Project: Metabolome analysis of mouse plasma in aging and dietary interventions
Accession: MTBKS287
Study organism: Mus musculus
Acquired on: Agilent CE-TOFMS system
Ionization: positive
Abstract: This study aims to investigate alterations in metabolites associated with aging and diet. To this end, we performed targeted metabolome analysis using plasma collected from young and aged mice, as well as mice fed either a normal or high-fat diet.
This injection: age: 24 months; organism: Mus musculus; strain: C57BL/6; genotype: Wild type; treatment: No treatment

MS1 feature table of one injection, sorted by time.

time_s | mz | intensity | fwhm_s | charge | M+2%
1824 | 66.663 | 4.2e3 | 7 | - | -
1824 | 377.323 | 3.0e3 | 9 | - | -
1825 | 67.214 | 2.9e3 | 6 | - | -
1825 | 297.245 | 2.6e3 | 12 | - | -
1826 | 116.996 | 5.9e3 | 13 | - | -
1827 | 107.069 | 3.8e3 | 11 | - | -
1827 | 51.105 | 2.5e3 | 69 | - | -
1827 | 122.059 | 2.4e3 | 111 | - | -
1828 | 66.517 | 5.0e3 | 8 | - | -
1828 | 66.903 | 3.5e3 | 5 | - | -
1829 | 129.033 | 7.6e3 | 8 | - | -
1830 | 425.213 | 6.7e3 | 23 | - | -
1830 | 66.540 | 5.1e3 | 4 | - | -
1830 | 67.238 | 2.8e3 | 5 | - | -
1830 | 66.446 | 5.7e3 | 5 | - | -
1830 | 116.986 | 4.5e3 | 4 | - | -
1830 | 135.028 | 3.1e3 | 23 | - | -
1832 | 297.239 | 2.8e3 | 32 | - | -
1833 | 87.079 | 2.4e3 | 17 | - | -
1834 | 68.023 | 4.2e3 | 14 | - | -
1834 | 67.413 | 2.4e3 | 5 | - | -
1834 | 84.077 | 2.4e3 | 78 | - | -
1834 | 153.031 | 6.9e3 | 9 | - | -
1834 | 66.822 | 3.8e3 | 9 | - | -
1834 | 67.465 | 2.2e3 | 7 | - | -
1836 | 153.035 | 7.1e3 | 10 | - | -
1837 | 66.024 | 8.6e3 | 6 | - | -
1837 | 93.050 | 3.7e3 | 18 | - | -
1837 | 67.328 | 2.6e3 | 5 | - | -
1837 | 67.446 | 2.4e3 | 8 | - | -
1838 | 66.719 | 4.0e3 | 5 | - | -
1839 | 153.031 | 7.5e3 | 5 | - | -
1839 | 64.975 | 2.8e3 | 4 | - | -
1839 | 64.019 | 2.7e3 | 6 | - | -
1841 | 68.018 | 4.1e3 | 17 | - | -
1841 | 67.332 | 2.8e3 | 5 | - | -
1842 | 66.766 | 3.8e3 | 5 | - | -
1842 | 129.033 | 6.6e3 | 7 | - | -
1842 | 165.059 | 6.5e3 | 7 | - | -
1844 | 66.230 | 7.9e3 | 5 | - | -
1844 | 67.295 | 2.6e3 | 9 | - | -
1844 | 83.149 | 2.6e3 | 15 | - | -
1844 | 67.427 | 2.4e3 | 9 | - | -
1845 | 425.220 | 6.6e3 | 12 | - | -
1845 | 267.229 | 2.4e3 | 23 | - | -
1846 | 107.073 | 3.6e3 | 18 | - | -
1847 | 129.029 | 7.6e3 | 9 | - | -
1847 | 377.330 | 2.7e3 | 4 | - | -
1847 | 67.437 | 2.6e3 | 5 | - | -
1847 | 67.536 | 2.3e3 | 5 | - | -
1847 | 64.877 | 2.2e3 | 11 | - | -
1848 | 116.997 | 5.1e3 | 11 | - | -
1848 | 135.027 | 3.6e3 | 7 | - | -
1848 | 93.053 | 3.5e3 | 5 | - | -
1850 | 64.017 | 2.9e3 | 11 | - | -
1851 | 66.573 | 4.7e3 | 7 | - | -
1851 | 66.625 | 4.4e3 | 8 | - | -
1851 | 377.323 | 3.0e3 | 12 | - | -
1852 | 165.063 | 7.3e3 | 123 | - | -
1852 | 66.319 | 6.7e3 | 8 | - | -
1852 | 297.245 | 2.5e3 | 11 | - | -
1852 | 67.333 | 2.5e3 | 5 | - | -
1852 | 195.024 | 2.2e3 | 13 | - | -
1853 | 162.991 | 4.8e3 | 49 | - | -
1853 | 84.961 | 3.0e3 | 73 | - | -
1854 | 66.813 | 3.7e3 | 7 | - | -
1854 | 66.855 | 3.5e3 | 6 | - | -
1854 | 66.997 | 3.1e3 | 7 | - | -
1855 | 129.033 | 6.6e3 | 3 | - | -
1856 | 66.296 | 7.1e3 | 7 | - | -
1857 | 69.000 | 4.7e3 | 11 | - | -
1857 | 66.672 | 4.2e3 | 6 | - | -
1857 | 67.541 | 2.3e3 | 5 | - | -
1858 | 135.024 | 3.5e3 | 11 | - | -
1858 | 66.371 | 6.1e3 | 4 | - | -
1858 | 66.465 | 5.5e3 | 7 | - | -
1859 | 67.030 | 3.0e3 | 5 | - | -
1859 | 97.212 | 2.4e3 | 6 | - | -
1860 | 107.072 | 3.7e3 | 13 | - | -
1860 | 457.346 | 2.6e3 | 13 | - | -
1861 | 64.016 | 3.2e3 | 16 | - | -
1861 | 67.238 | 2.8e3 | 5 | - | -
1862 | 66.926 | 3.3e3 | 5 | - | -
1864 | 129.029 | 7.4e3 | 7 | - | -
1865 | 153.031 | 7.1e3 | 7 | - | -
1865 | 165.059 | 6.8e3 | 9 | - | -
1865 | 425.220 | 6.5e3 | 4 | 1 | -
1865 | 116.996 | 5.3e3 | 7 | - | -
1865 | 93.050 | 3.6e3 | 29 | - | -
1865 | 195.019 | 2.2e3 | 9 | - | -
1866 | 66.606 | 4.5e3 | 7 | - | -
1866 | 297.239 | 2.9e3 | 6 | - | -
1866 | 66.662 | 4.3e3 | 5 | - | -
1866 | 87.081 | 2.7e3 | 45 | - | -
1867 | 267.235 | 2.2e3 | 16 | - | -
1868 | 64.019 | 2.6e3 | 7 | - | -
1868 | 67.389 | 2.3e3 | 7 | - | -
1869 | 129.033 | 7.3e3 | 11 | - | -
1869 | 67.181 | 3.2e3 | 5 | - | -
1870 | 66.258 | 8.1e3 | 4 | - | -
